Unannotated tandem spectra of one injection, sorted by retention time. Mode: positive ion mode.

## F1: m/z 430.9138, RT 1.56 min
| m/z | Intensity |
| :-: | :-: |
| 429.112 | 115 |
| 427.217 | 126 |
| 395.405 | 150 |
| 334.937 | 105 |
| 329.159 | 107 |
| 291.071 | 142 |
| 281.154 | 121 |
| 279.055 | 115 |
| 185.136 | 105 |
| 185.079 | 210 |
| 166.062 | 110 |
| 155.987 | 102 |
| 150.995 | 105 |
| 149.023 | 999 |
| 135.944 | 107 |
| 134.016 | 105 |
| 128.965 | 121 |
| 123.995 | 132 |

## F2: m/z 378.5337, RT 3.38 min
| m/z | Intensity |
| :-: | :-: |
| 376.186 | 899 |
| 363.180 | 468 |
| 341.673 | 379 |
| 341.304 | 394 |
| 337.035 | 583 |
| 333.660 | 373 |
| 329.694 | 400 |
| 328.688 | 526 |
| 291.025 | 426 |
| 262.128 | 699 |
| 261.126 | 936 |
| 244.167 | 862 |
| 233.130 | 999 |
| 196.062 | 605 |
| 156.074 | 410 |
| 129.102 | 678 |
| 120.077 | 594 |
| 116.070 | 373 |

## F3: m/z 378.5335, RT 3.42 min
| m/z | Intensity |
| :-: | :-: |
| 376.188 | 643 |
| 363.185 | 388 |
| 341.679 | 476 |
| 337.032 | 468 |
| 296.159 | 368 |
| 261.123 | 999 |
| 259.073 | 440 |
| 244.162 | 763 |
| 233.127 | 811 |
| 217.133 | 579 |
| 186.122 | 751 |
| 167.081 | 372 |
| 147.111 | 376 |
| 144.081 | 344 |
| 136.073 | 348 |
| 129.100 | 376 |
| 116.070 | 879 |
| 110.069 | 771 |

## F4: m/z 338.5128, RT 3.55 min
| m/z | Intensity |
| :-: | :-: |
| 313.186 | 98 |
| 312.152 | 161 |
| 298.156 | 151 |
| 274.153 | 125 |
| 266.159 | 140 |
| 245.130 | 128 |
| 244.165 | 999 |
| 244.129 | 276 |
| 240.125 | 311 |
| 226.154 | 139 |
| 226.128 | 229 |
| 217.133 | 190 |
| 184.108 | 154 |
| 147.112 | 186 |
| 143.117 | 180 |
| 129.101 | 286 |
| 120.079 | 96 |
| 110.069 | 606 |

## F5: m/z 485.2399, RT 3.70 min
| m/z | Intensity |
| :-: | :-: |
| 485.241 | 963 |
| 483.553 | 351 |
| 478.236 | 329 |
| 472.240 | 322 |
| 471.743 | 452 |
| 441.199 | 337 |
| 428.704 | 442 |
| 422.215 | 999 |
| 380.172 | 742 |
| 349.183 | 420 |
| 314.174 | 380 |
| 245.112 | 558 |
| 244.128 | 727 |
| 217.131 | 608 |
| 217.117 | 409 |
| 144.081 | 329 |
| 110.069 | 438 |
| 101.069 | 409 |

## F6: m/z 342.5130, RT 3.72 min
| m/z | Intensity |
| :-: | :-: |
| 339.180 | 206 |
| 338.845 | 222 |
| 246.126 | 198 |
| 245.169 | 143 |
| 245.127 | 132 |
| 244.165 | 999 |
| 232.128 | 212 |
| 226.145 | 214 |
| 217.132 | 139 |
| 185.077 | 140 |
| 173.108 | 140 |
| 147.112 | 180 |
| 129.101 | 234 |
| 122.070 | 162 |
| 120.079 | 239 |
| 110.069 | 178 |
| 104.051 | 149 |
| 95.058 | 300 |

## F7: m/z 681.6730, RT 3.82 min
| m/z | Intensity |
| :-: | :-: |
| 674.372 | 267 |
| 602.726 | 222 |
| 527.283 | 259 |
| 512.312 | 222 |
| 507.255 | 214 |
| 371.215 | 214 |
| 339.105 | 225 |
| 314.173 | 999 |
| 248.141 | 267 |
| 244.129 | 905 |
| 235.118 | 229 |
| 229.120 | 252 |
| 217.118 | 559 |
| 213.088 | 222 |
| 158.092 | 308 |
| 155.081 | 274 |
| 147.075 | 248 |
| 110.069 | 327 |

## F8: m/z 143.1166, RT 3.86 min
| m/z | Intensity |
| :-: | :-: |
| 141.056 | 59 |
| 140.047 | 50 |
| 130.060 | 62 |
| 130.038 | 63 |
| 129.055 | 210 |
| 128.049 | 756 |
| 127.053 | 57 |
| 126.049 | 51 |
| 118.063 | 213 |
| 117.056 | 807 |
| 116.059 | 371 |
| 115.053 | 999 |
| 115.004 | 47 |
| 112.086 | 48 |
| 108.947 | 109 |
| 103.052 | 281 |
| 102.043 | 92 |
| 101.949 | 48 |

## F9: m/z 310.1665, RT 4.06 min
| m/z | Intensity |
| :-: | :-: |
| 308.102 | 120 |
| 279.116 | 114 |
| 251.120 | 140 |
| 245.168 | 155 |
| 245.129 | 144 |
| 244.165 | 999 |
| 226.155 | 145 |
| 218.137 | 73 |
| 217.133 | 263 |
| 206.100 | 74 |
| 181.077 | 65 |
| 147.111 | 257 |
| 130.086 | 103 |
| 130.048 | 109 |
| 129.100 | 235 |
| 120.079 | 222 |
| 110.069 | 77 |
| 104.051 | 897 |

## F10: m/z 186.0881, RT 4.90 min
| m/z | Intensity |
| :-: | :-: |
| 183.092 | 373 |
| 181.081 | 360 |
| 156.078 | 322 |
| 144.081 | 285 |
| 143.074 | 569 |
| 141.143 | 285 |
| 128.937 | 360 |
| 126.963 | 405 |
| 119.060 | 303 |
| 118.941 | 683 |
| 118.062 | 253 |
| 115.927 | 322 |
| 115.052 | 531 |
| 113.962 | 449 |
| 105.072 | 259 |
| 101.948 | 424 |
| 98.968 | 398 |
| 97.966 | 999 |

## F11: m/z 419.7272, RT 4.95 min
| m/z | Intensity |
| :-: | :-: |
| 399.202 | 100 |
| 366.222 | 43 |
| 365.218 | 232 |
| 338.226 | 47 |
| 337.223 | 274 |
| 252.134 | 92 |
| 245.128 | 100 |
| 240.170 | 44 |
| 231.116 | 98 |
| 230.113 | 999 |
| 217.133 | 122 |
| 213.087 | 116 |
| 183.149 | 123 |
| 155.080 | 141 |
| 133.060 | 65 |

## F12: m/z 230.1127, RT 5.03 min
| m/z | Intensity |
| :-: | :-: |
| 188.118 | 219 |
| 168.083 | 219 |
| 160.113 | 227 |
| 153.101 | 240 |
| 147.092 | 236 |
| 144.079 | 609 |
| 143.069 | 283 |
| 142.066 | 193 |
| 134.090 | 201 |
| 132.080 | 197 |
| 130.062 | 999 |
| 125.070 | 279 |
| 120.077 | 193 |
| 110.068 | 244 |
| 107.010 | 210 |
| 106.081 | 197 |
| 98.058 | 326 |
| 97.967 | 244 |

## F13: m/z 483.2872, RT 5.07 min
| m/z | Intensity |
| :-: | :-: |
| 483.288 | 62 |
| 474.782 | 52 |
| 474.282 | 111 |
| 424.748 | 36 |
| 418.241 | 32 |
| 417.740 | 56 |
| 376.221 | 35 |
| 316.186 | 79 |
| 308.197 | 49 |
| 216.142 | 91 |
| 215.139 | 999 |
| 211.144 | 117 |
| 183.149 | 80 |

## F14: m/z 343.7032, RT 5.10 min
| m/z | Intensity |
| :-: | :-: |
| 311.182 | 151 |
| 230.158 | 92 |
| 229.154 | 999 |
| 217.132 | 66 |
| 214.130 | 472 |
| 197.103 | 144 |
| 186.134 | 101 |
| 183.150 | 76 |
| 173.107 | 72 |
| 169.107 | 131 |
| 157.108 | 87 |
| 156.094 | 89 |
| 155.081 | 80 |
| 142.096 | 269 |
| 120.079 | 145 |
| 116.069 | 91 |
| 112.085 | 205 |
| 110.070 | 63 |

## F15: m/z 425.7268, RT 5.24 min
| m/z | Intensity |
| :-: | :-: |
| 412.205 | 65 |
| 411.202 | 219 |
| 349.223 | 47 |
| 258.131 | 59 |
| 257.128 | 372 |
| 244.129 | 36 |
| 231.116 | 89 |
| 230.113 | 999 |
| 229.133 | 158 |
| 213.087 | 101 |
| 201.138 | 203 |
| 133.060 | 56 |
| 132.080 | 91 |

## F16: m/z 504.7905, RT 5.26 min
| m/z | Intensity |
| :-: | :-: |
| 504.791 | 38 |
| 468.244 | 52 |
| 339.201 | 31 |
| 325.187 | 34 |
| 231.116 | 92 |
| 230.113 | 999 |
| 226.118 | 45 |
| 213.086 | 69 |
| 133.060 | 33 |
| 116.069 | 55 |

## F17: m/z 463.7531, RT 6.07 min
| m/z | Intensity |
| :-: | :-: |
| 396.227 | 209 |
| 344.180 | 240 |
| 326.208 | 275 |
| 253.191 | 171 |
| 233.129 | 114 |
| 229.155 | 522 |
| 227.103 | 117 |
| 217.132 | 130 |
| 215.138 | 257 |
| 213.122 | 623 |
| 211.145 | 122 |
| 173.109 | 255 |
| 161.107 | 196 |
| 147.075 | 153 |
| 144.079 | 925 |
| 120.079 | 199 |
| 116.069 | 999 |
| 110.070 | 171 |

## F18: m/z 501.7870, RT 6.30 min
| m/z | Intensity |
| :-: | :-: |
| 501.786 | 176 |
| 436.238 | 77 |
| 399.203 | 183 |
| 384.232 | 111 |
| 383.229 | 659 |
| 376.223 | 141 |
| 286.176 | 200 |
| 245.128 | 149 |
| 244.130 | 129 |
| 230.158 | 115 |
| 230.113 | 97 |
| 229.155 | 999 |
| 217.133 | 223 |
| 213.160 | 390 |
| 185.164 | 456 |
| 155.080 | 115 |
| 136.074 | 262 |
| 116.069 | 92 |

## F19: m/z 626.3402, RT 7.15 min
| m/z | Intensity |
| :-: | :-: |
| 626.350 | 71 |
| 624.363 | 53 |
| 583.321 | 89 |
| 455.260 | 67 |
| 390.725 | 105 |
| 345.183 | 149 |
| 344.182 | 999 |
| 342.182 | 61 |
| 326.184 | 99 |
| 298.191 | 175 |
| 230.113 | 69 |
| 229.154 | 73 |
| 227.102 | 167 |
| 199.108 | 70 |
| 144.080 | 48 |
| 133.084 | 47 |
| 116.068 | 50 |
| 101.069 | 61 |

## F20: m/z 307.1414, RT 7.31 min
| m/z | Intensity |
| :-: | :-: |
| 307.141 | 999 |
| 273.879 | 96 |
| 213.055 | 144 |
| 175.088 | 90 |
| 151.889 | 102 |
| 149.081 | 90 |
| 146.057 | 94 |
| 145.104 | 100 |
| 145.084 | 602 |
| 144.081 | 991 |
| 144.044 | 169 |
| 143.073 | 136 |
| 142.061 | 92 |
| 140.104 | 94 |
| 121.026 | 134 |
| 119.070 | 117 |
| 116.101 | 96 |
| 108.043 | 142 |

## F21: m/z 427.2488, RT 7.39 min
| m/z | Intensity |
| :-: | :-: |
| 427.248 | 512 |
| 285.179 | 67 |
| 284.175 | 472 |
| 145.083 | 127 |
| 144.079 | 999 |
| 142.102 | 37 |
| 141.101 | 386 |
| 109.074 | 67 |

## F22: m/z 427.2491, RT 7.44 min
| m/z | Intensity |
| :-: | :-: |
| 427.249 | 739 |
| 288.179 | 41 |
| 287.175 | 186 |
| 285.179 | 77 |
| 284.176 | 573 |
| 215.137 | 37 |
| 145.082 | 117 |
| 144.079 | 999 |
| 142.104 | 56 |
| 141.101 | 481 |
| 109.075 | 66 |

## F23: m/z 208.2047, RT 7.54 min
| m/z | Intensity |
| :-: | :-: |
| 208.206 | 999 |
| 193.079 | 41 |
| 184.156 | 35 |
| 183.149 | 20 |
| 169.075 | 65 |
| 154.075 | 23 |
| 141.987 | 22 |
| 140.069 | 25 |
| 135.044 | 31 |
| 129.069 | 22 |
| 117.932 | 23 |
| 114.124 | 31 |
| 109.101 | 50 |
| 107.046 | 29 |
| 105.070 | 38 |
| 98.057 | 155 |
| 96.079 | 79 |
| 95.084 | 40 |

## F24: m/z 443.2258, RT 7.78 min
| m/z | Intensity |
| :-: | :-: |
| 443.226 | 489 |
| 301.155 | 71 |
| 300.153 | 435 |
| 157.079 | 393 |
| 145.083 | 113 |
| 144.080 | 999 |
| 109.074 | 30 |

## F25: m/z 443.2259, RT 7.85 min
| m/z | Intensity |
| :-: | :-: |
| 443.226 | 822 |
| 301.155 | 108 |
| 300.152 | 557 |
| 158.082 | 38 |
| 157.079 | 460 |
| 145.083 | 109 |
| 144.079 | 999 |

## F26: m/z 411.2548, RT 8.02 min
| m/z | Intensity |
| :-: | :-: |
| 411.254 | 566 |
| 269.185 | 93 |
| 268.180 | 356 |
| 145.082 | 107 |
| 144.080 | 999 |
| 125.106 | 418 |
| 117.068 | 30 |

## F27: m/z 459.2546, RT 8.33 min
| m/z | Intensity |
| :-: | :-: |
| 459.254 | 552 |
| 317.184 | 91 |
| 316.181 | 535 |
| 174.111 | 48 |
| 173.107 | 585 |
| 145.083 | 85 |
| 144.080 | 999 |

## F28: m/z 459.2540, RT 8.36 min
| m/z | Intensity |
| :-: | :-: |
| 459.254 | 956 |
| 317.183 | 130 |
| 316.180 | 644 |
| 174.110 | 74 |
| 173.107 | 628 |
| 145.083 | 104 |
| 144.080 | 999 |

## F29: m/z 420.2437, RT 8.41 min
| m/z | Intensity |
| :-: | :-: |
| 420.243 | 360 |
| 282.196 | 205 |
| 278.173 | 165 |
| 277.170 | 782 |
| 149.022 | 44 |
| 145.083 | 59 |
| 144.080 | 999 |
| 139.122 | 208 |
| 105.068 | 117 |

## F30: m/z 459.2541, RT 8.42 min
| m/z | Intensity |
| :-: | :-: |
| 459.254 | 999 |
| 317.185 | 129 |
| 316.181 | 676 |
| 174.110 | 73 |
| 173.107 | 552 |
| 145.083 | 83 |
| 144.080 | 956 |

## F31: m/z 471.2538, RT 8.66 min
| m/z | Intensity |
| :-: | :-: |
| 471.254 | 540 |
| 329.185 | 125 |
| 328.181 | 440 |
| 186.109 | 58 |
| 185.107 | 494 |
| 145.082 | 70 |
| 144.079 | 999 |

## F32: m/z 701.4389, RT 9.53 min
| m/z | Intensity |
| :-: | :-: |
| 701.441 | 390 |
| 692.937 | 374 |
| 692.437 | 438 |
| 524.309 | 275 |
| 426.243 | 205 |
| 425.240 | 698 |
| 407.230 | 191 |
| 397.245 | 330 |
| 326.171 | 627 |
| 308.160 | 779 |
| 286.175 | 218 |
| 269.150 | 200 |
| 241.154 | 181 |
| 177.112 | 170 |
| 168.102 | 999 |
| 140.106 | 490 |
| 133.084 | 475 |
| 103.073 | 214 |

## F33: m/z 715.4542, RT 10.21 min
| m/z | Intensity |
| :-: | :-: |
| 715.457 | 332 |
| 707.451 | 134 |
| 706.955 | 363 |
| 706.449 | 314 |
| 552.336 | 276 |
| 467.203 | 168 |
| 454.273 | 246 |
| 453.270 | 709 |
| 355.208 | 173 |
| 354.201 | 496 |
| 337.195 | 141 |
| 336.190 | 626 |
| 297.181 | 189 |
| 286.175 | 232 |
| 279.171 | 149 |
| 197.137 | 132 |
| 196.133 | 999 |
| 168.138 | 731 |

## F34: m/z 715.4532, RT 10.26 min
| m/z | Intensity |
| :-: | :-: |
| 715.456 | 354 |
| 707.451 | 187 |
| 706.955 | 397 |
| 706.451 | 473 |
| 552.342 | 310 |
| 454.271 | 147 |
| 453.272 | 846 |
| 425.276 | 226 |
| 407.263 | 134 |
| 355.204 | 161 |
| 354.202 | 764 |
| 337.195 | 153 |
| 336.192 | 779 |
| 297.182 | 305 |
| 286.177 | 235 |
| 279.171 | 194 |
| 196.133 | 999 |
| 168.138 | 864 |

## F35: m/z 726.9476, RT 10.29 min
| m/z | Intensity |
| :-: | :-: |
| 726.946 | 176 |
| 717.440 | 121 |
| 552.341 | 220 |
| 454.269 | 117 |
| 453.268 | 392 |
| 435.263 | 167 |
| 425.276 | 197 |
| 407.267 | 132 |
| 355.207 | 118 |
| 354.205 | 234 |
| 337.199 | 132 |
| 336.193 | 509 |
| 297.184 | 197 |
| 279.172 | 194 |
| 197.135 | 129 |
| 196.133 | 921 |
| 168.139 | 999 |
| 133.086 | 146 |

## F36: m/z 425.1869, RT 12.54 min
| m/z | Intensity |
| :-: | :-: |
| 375.241 | 160 |
| 354.271 | 442 |
| 353.266 | 999 |
| 327.083 | 141 |
| 311.169 | 256 |
| 305.153 | 147 |
| 235.176 | 160 |
| 220.936 | 200 |
| 187.979 | 183 |
| 184.948 | 134 |
| 182.977 | 242 |
| 170.964 | 157 |
| 156.038 | 134 |
| 145.959 | 147 |
| 139.955 | 180 |
| 133.085 | 236 |
| 123.114 | 229 |
| 115.953 | 203 |

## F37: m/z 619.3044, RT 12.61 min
| m/z | Intensity |
| :-: | :-: |
| 619.307 | 999 |
| 617.210 | 45 |
| 601.299 | 74 |
| 550.251 | 58 |
| 483.267 | 47 |
| 448.325 | 44 |
| 353.266 | 61 |
| 341.701 | 45 |
| 319.927 | 43 |
| 318.921 | 104 |
| 289.139 | 46 |
| 284.293 | 44 |
| 259.097 | 47 |
| 239.239 | 42 |
| 133.084 | 45 |
| 129.089 | 48 |
| 123.115 | 45 |
| 119.084 | 111 |

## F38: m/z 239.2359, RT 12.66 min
| m/z | Intensity |
| :-: | :-: |
| 191.996 | 559 |
| 176.978 | 460 |
| 150.969 | 490 |
| 149.954 | 450 |
| 140.970 | 420 |
| 135.964 | 500 |
| 134.955 | 410 |
| 131.972 | 639 |
| 128.960 | 669 |
| 126.967 | 450 |
| 118.963 | 759 |
| 116.970 | 739 |
| 115.964 | 410 |
| 113.939 | 529 |
| 109.100 | 460 |
| 105.068 | 779 |
| 100.950 | 450 |
| 95.084 | 999 |

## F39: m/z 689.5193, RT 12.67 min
| m/z | Intensity |
| :-: | :-: |
| 525.387 | 59 |
| 524.886 | 87 |
| 524.385 | 123 |
| 407.242 | 60 |
| 360.242 | 161 |
| 359.745 | 167 |
| 359.243 | 264 |
| 358.254 | 50 |
| 356.277 | 81 |
| 355.271 | 623 |
| 354.269 | 944 |
| 353.266 | 999 |
| 313.271 | 112 |
| 295.121 | 94 |
| 240.128 | 53 |
| 239.237 | 150 |
| 226.952 | 319 |
| 133.085 | 50 |

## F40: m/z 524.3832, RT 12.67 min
| m/z | Intensity |
| :-: | :-: |
| 520.574 | 286 |
| 479.248 | 334 |
| 477.169 | 479 |
| 461.240 | 463 |
| 387.204 | 338 |
| 360.738 | 503 |
| 359.745 | 649 |
| 359.248 | 999 |
| 353.263 | 822 |
| 327.201 | 834 |
| 314.276 | 290 |
| 313.274 | 516 |
| 301.211 | 290 |
| 240.128 | 314 |
| 239.239 | 628 |
| 192.945 | 572 |
| 141.112 | 479 |
| 107.965 | 370 |

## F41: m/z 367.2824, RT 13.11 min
| m/z | Intensity |
| :-: | :-: |
| 367.280 | 999 |
| 354.367 | 170 |
| 311.261 | 285 |
| 285.045 | 290 |
| 272.958 | 170 |
| 267.002 | 210 |
| 245.033 | 225 |
| 226.949 | 225 |
| 215.021 | 175 |
| 213.036 | 220 |
| 191.028 | 185 |
| 184.888 | 684 |
| 183.045 | 195 |
| 175.008 | 225 |
| 157.082 | 180 |
| 134.088 | 170 |
| 123.116 | 170 |
| 107.964 | 175 |

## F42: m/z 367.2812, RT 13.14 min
| m/z | Intensity |
| :-: | :-: |
| 367.282 | 999 |
| 365.143 | 235 |
| 364.393 | 144 |
| 364.220 | 127 |
| 268.259 | 180 |
| 264.873 | 124 |
| 204.099 | 144 |
| 188.947 | 144 |
| 185.899 | 127 |
| 184.889 | 160 |
| 165.168 | 140 |
| 151.147 | 144 |
| 151.091 | 193 |
| 144.078 | 183 |
| 132.104 | 180 |
| 131.000 | 183 |
| 111.115 | 290 |
| 95.085 | 333 |

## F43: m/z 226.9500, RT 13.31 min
| m/z | Intensity |
| :-: | :-: |
| 181.097 | 263 |
| 165.127 | 251 |
| 154.967 | 305 |
| 146.099 | 275 |
| 141.932 | 574 |
| 140.063 | 323 |
| 138.965 | 485 |
| 137.962 | 539 |
| 128.960 | 544 |
| 118.068 | 305 |
| 117.978 | 293 |
| 114.948 | 353 |
| 103.052 | 293 |
| 102.946 | 251 |
| 98.934 | 413 |
| 97.938 | 383 |
| 96.936 | 999 |
| 96.881 | 263 |

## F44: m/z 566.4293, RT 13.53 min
| m/z | Intensity |
| :-: | :-: |
| 505.213 | 47 |
| 483.221 | 49 |
| 430.919 | 90 |
| 388.273 | 122 |
| 387.780 | 128 |
| 387.275 | 230 |
| 371.224 | 83 |
| 362.926 | 339 |
| 294.940 | 120 |
| 254.148 | 49 |
| 227.955 | 90 |
| 226.951 | 999 |
| 179.180 | 49 |
| 177.114 | 57 |
| 173.109 | 44 |
| 158.962 | 116 |
| 133.084 | 77 |
| 99.078 | 49 |

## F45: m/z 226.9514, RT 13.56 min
| m/z | Intensity |
| :-: | :-: |
| 182.960 | 200 |
| 177.154 | 180 |
| 165.055 | 200 |
| 159.944 | 425 |
| 145.088 | 220 |
| 142.107 | 185 |
| 137.963 | 999 |
| 134.964 | 185 |
| 129.969 | 340 |
| 126.968 | 355 |
| 118.064 | 285 |
| 117.979 | 390 |
| 116.971 | 265 |
| 114.946 | 440 |
| 103.052 | 365 |
| 99.007 | 235 |
| 97.942 | 480 |
| 96.936 | 764 |

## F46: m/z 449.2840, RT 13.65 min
| m/z | Intensity |
| :-: | :-: |
| 446.295 | 86 |
| 445.310 | 79 |
| 401.308 | 88 |
| 395.360 | 75 |
| 382.303 | 135 |
| 381.296 | 999 |
| 353.226 | 68 |
| 349.184 | 101 |
| 329.234 | 82 |
| 308.110 | 77 |
| 304.313 | 84 |
| 293.160 | 73 |
| 239.192 | 86 |
| 184.127 | 99 |
| 182.189 | 68 |
| 149.022 | 97 |
| 133.084 | 73 |
| 123.120 | 88 |

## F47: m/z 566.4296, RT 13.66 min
| m/z | Intensity |
| :-: | :-: |
| 508.283 | 92 |
| 507.282 | 144 |
| 489.270 | 82 |
| 433.245 | 237 |
| 421.241 | 84 |
| 417.232 | 96 |
| 388.775 | 255 |
| 388.275 | 539 |
| 387.777 | 559 |
| 387.276 | 999 |
| 341.305 | 406 |
| 267.270 | 227 |
| 255.143 | 150 |
| 254.145 | 195 |
| 241.021 | 104 |
| 133.084 | 80 |
| 97.099 | 91 |
| 95.083 | 138 |

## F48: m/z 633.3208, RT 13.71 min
| m/z | Intensity |
| :-: | :-: |
| 633.322 | 986 |
| 631.471 | 48 |
| 612.369 | 52 |
| 580.319 | 47 |
| 362.925 | 69 |
| 310.146 | 43 |
| 236.123 | 50 |
| 226.952 | 317 |
| 220.131 | 44 |
| 194.111 | 37 |
| 158.964 | 77 |
| 136.080 | 45 |
| 134.067 | 41 |
| 133.085 | 46 |
| 133.066 | 47 |
| 120.088 | 301 |
| 119.084 | 999 |
| 111.042 | 38 |

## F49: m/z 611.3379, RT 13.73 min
| m/z | Intensity |
| :-: | :-: |
| 611.335 | 112 |
| 609.488 | 94 |
| 609.341 | 999 |
| 544.204 | 96 |
| 329.228 | 94 |
| 298.927 | 99 |
| 283.262 | 214 |
| 265.163 | 115 |
| 255.231 | 105 |
| 254.112 | 113 |
| 183.172 | 121 |
| 177.114 | 94 |
| 133.085 | 285 |
| 132.984 | 146 |
| 129.989 | 107 |
| 119.084 | 444 |
| 109.100 | 112 |
| 95.083 | 99 |

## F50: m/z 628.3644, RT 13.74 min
| m/z | Intensity |
| :-: | :-: |
| 625.355 | 123 |
| 625.307 | 518 |
| 415.247 | 169 |
| 381.292 | 162 |
| 336.116 | 97 |
| 270.965 | 111 |
| 268.131 | 301 |
| 246.103 | 102 |
| 226.950 | 145 |
| 216.919 | 130 |
| 177.112 | 134 |
| 158.963 | 134 |
| 135.077 | 126 |
| 134.085 | 98 |
| 133.086 | 171 |
| 129.984 | 123 |
| 119.084 | 999 |
| 95.046 | 147 |

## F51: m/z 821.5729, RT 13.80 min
| m/z | Intensity |
| :-: | :-: |
| 723.499 | 39 |
| 722.499 | 155 |
| 682.477 | 65 |
| 681.472 | 121 |
| 679.454 | 55 |
| 588.425 | 31 |
| 226.951 | 39 |
| 146.096 | 45 |
| 142.116 | 68 |
| 141.112 | 999 |
| 133.063 | 33 |
| 129.054 | 42 |
| 120.088 | 32 |
| 119.084 | 475 |
| 112.085 | 304 |
| 98.069 | 60 |

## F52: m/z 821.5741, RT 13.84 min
| m/z | Intensity |
| :-: | :-: |
| 723.502 | 57 |
| 722.497 | 136 |
| 682.475 | 66 |
| 681.470 | 156 |
| 679.455 | 49 |
| 146.095 | 39 |
| 142.115 | 75 |
| 141.112 | 999 |
| 133.064 | 33 |
| 120.087 | 64 |
| 119.084 | 580 |
| 112.085 | 357 |
| 98.069 | 54 |

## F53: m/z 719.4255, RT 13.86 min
| m/z | Intensity |
| :-: | :-: |
| 719.428 | 999 |
| 717.434 | 13 |
| 579.528 | 10 |
| 578.525 | 38 |
| 577.519 | 78 |
| 447.905 | 21 |
| 430.919 | 8 |
| 378.897 | 8 |
| 363.252 | 16 |
| 362.920 | 14 |
| 339.289 | 8 |
| 308.293 | 15 |
| 265.963 | 17 |
| 243.943 | 12 |
| 242.927 | 13 |
| 226.951 | 130 |
| 158.964 | 30 |
| 109.098 | 9 |

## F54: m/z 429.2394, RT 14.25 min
| m/z | Intensity |
| :-: | :-: |
| 311.292 | 54 |
| 226.952 | 882 |
| 159.966 | 39 |
| 158.964 | 999 |
| 133.084 | 31 |
| 95.086 | 31 |

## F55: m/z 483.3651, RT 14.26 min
| m/z | Intensity |
| :-: | :-: |
| 483.365 | 999 |
| 413.266 | 129 |
| 283.173 | 109 |
| 282.949 | 120 |
| 249.182 | 86 |
| 226.951 | 82 |
| 226.074 | 91 |
| 184.888 | 148 |
| 179.127 | 85 |
| 177.112 | 138 |
| 158.964 | 177 |
| 149.060 | 92 |
| 145.959 | 95 |
| 141.111 | 342 |
| 140.067 | 162 |
| 133.084 | 229 |
| 129.986 | 260 |
| 112.086 | 179 |

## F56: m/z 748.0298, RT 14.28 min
| m/z | Intensity |
| :-: | :-: |
| 711.380 | 130 |
| 710.386 | 81 |
| 709.377 | 114 |
| 592.294 | 45 |
| 491.204 | 43 |
| 414.269 | 258 |
| 413.266 | 999 |
| 360.320 | 57 |
| 336.927 | 41 |
| 301.140 | 70 |
| 226.949 | 191 |
| 200.948 | 63 |
| 177.107 | 42 |
| 171.005 | 60 |
| 141.112 | 47 |
| 133.086 | 60 |
| 119.083 | 128 |
| 97.099 | 48 |

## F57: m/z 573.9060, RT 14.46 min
| m/z | Intensity |
| :-: | :-: |
| 573.908 | 327 |
| 571.429 | 175 |
| 565.899 | 203 |
| 565.395 | 214 |
| 563.419 | 188 |
| 562.917 | 172 |
| 371.227 | 201 |
| 265.962 | 207 |
| 226.952 | 540 |
| 221.140 | 260 |
| 210.116 | 169 |
| 205.105 | 214 |
| 188.104 | 217 |
| 177.113 | 250 |
| 166.091 | 297 |
| 158.964 | 200 |
| 144.075 | 198 |
| 133.085 | 999 |

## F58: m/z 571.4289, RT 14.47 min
| m/z | Intensity |
| :-: | :-: |
| 571.435 | 115 |
| 562.911 | 198 |
| 531.301 | 109 |
| 439.252 | 156 |
| 437.192 | 98 |
| 372.231 | 183 |
| 371.228 | 480 |
| 362.929 | 168 |
| 265.963 | 200 |
| 249.134 | 111 |
| 227.954 | 100 |
| 226.952 | 999 |
| 216.922 | 133 |
| 177.111 | 384 |
| 166.089 | 198 |
| 158.964 | 370 |
| 144.077 | 100 |
| 133.083 | 269 |

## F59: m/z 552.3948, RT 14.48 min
| m/z | Intensity |
| :-: | :-: |
| 549.373 | 194 |
| 377.217 | 159 |
| 265.961 | 263 |
| 254.140 | 190 |
| 226.952 | 533 |
| 216.922 | 392 |
| 188.103 | 234 |
| 177.112 | 653 |
| 166.089 | 373 |
| 158.962 | 187 |
| 155.098 | 338 |
| 145.961 | 160 |
| 144.075 | 224 |
| 141.111 | 210 |
| 133.085 | 999 |
| 129.986 | 227 |
| 124.079 | 213 |
| 117.089 | 178 |

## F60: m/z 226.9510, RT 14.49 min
| m/z | Intensity |
| :-: | :-: |
| 185.080 | 207 |
| 182.082 | 310 |
| 170.959 | 181 |
| 165.053 | 202 |
| 158.962 | 264 |
| 156.981 | 186 |
| 156.087 | 186 |
| 144.079 | 404 |
| 131.073 | 217 |
| 130.065 | 191 |
| 127.936 | 191 |
| 126.960 | 269 |
| 125.073 | 171 |
| 118.061 | 212 |
| 117.056 | 999 |
| 116.968 | 424 |
| 114.949 | 274 |
| 96.936 | 290 |

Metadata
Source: Xenorhabdus
MS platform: impact
Preparation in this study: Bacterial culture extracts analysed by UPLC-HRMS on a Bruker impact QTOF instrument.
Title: Xenorhabdus Photorhabdus GoetheUni
Accession: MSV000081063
